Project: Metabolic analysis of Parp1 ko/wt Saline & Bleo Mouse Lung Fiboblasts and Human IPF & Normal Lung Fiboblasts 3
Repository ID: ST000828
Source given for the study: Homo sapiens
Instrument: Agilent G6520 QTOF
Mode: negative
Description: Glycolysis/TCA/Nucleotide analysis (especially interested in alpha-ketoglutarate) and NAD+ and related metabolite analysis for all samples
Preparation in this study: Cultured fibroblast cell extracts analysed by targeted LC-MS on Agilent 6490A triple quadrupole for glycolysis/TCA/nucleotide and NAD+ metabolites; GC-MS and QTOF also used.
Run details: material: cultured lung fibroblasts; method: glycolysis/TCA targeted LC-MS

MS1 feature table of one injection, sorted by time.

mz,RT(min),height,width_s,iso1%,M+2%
121.035,28.55,9.3e2,11,-,-
135.893,28.55,8.8e2,43,-,-
299.005,28.56,8.1e2,16,-,-
174.954,28.60,9.8e2,48,-,-
112.984,28.63,8.7e2,17,-,-
235.180,28.65,1.9e3,109,-,-
316.062,28.65,7.1e2,64,-,-
174.988,28.68,8.4e2,16,-,-
711.969,28.68,7.7e2,84,-,-
274.049,28.70,1.1e3,9,-,-
210.930,28.71,2.0e3,70,-,-
286.909,28.75,1.0e3,8,-,-
724.491,28.76,1.6e3,112,-,-
271.083,28.76,7.3e2,10,-,-
136.933,28.78,1.3e3,7,-,-
299.005,28.78,9.8e2,20,-,-
193.052,28.81,1.6e3,28,-,-
171.101,28.81,1.1e3,45,-,-
305.021,28.81,8.8e2,29,-,-
171.136,28.83,1.3e3,24,-,-
269.248,28.83,1.1e3,26,-,-
129.091,28.83,1.0e3,84,-,-
208.069,28.85,1.4e3,17,-,-
699.489,28.88,9.4e2,41,-,-
174.989,28.88,8.1e2,8,-,-
309.170,28.88,7.5e2,8,-,-
116.970,28.90,1.3e3,94,-,-
121.032,28.90,1.2e3,25,-,-
339.029,28.91,7.5e2,24,-,-
723.977,28.95,9.7e2,113,-,-
128.034,28.96,1.2e3,43,-,-
274.051,29.00,1.2e3,35,-,-
725.499,29.01,1.4e3,24,-,-
136.933,29.01,1.2e3,113,-,-
262.061,29.01,7.4e2,34,-,-
211.063,29.01,7.1e2,12,-,-
116.928,29.03,7.4e2,52,-,-
253.217,29.05,1.3e3,28,-,-
856.980,29.06,1.1e3,78,-,-
736.484,29.06,8.6e2,89,-,-
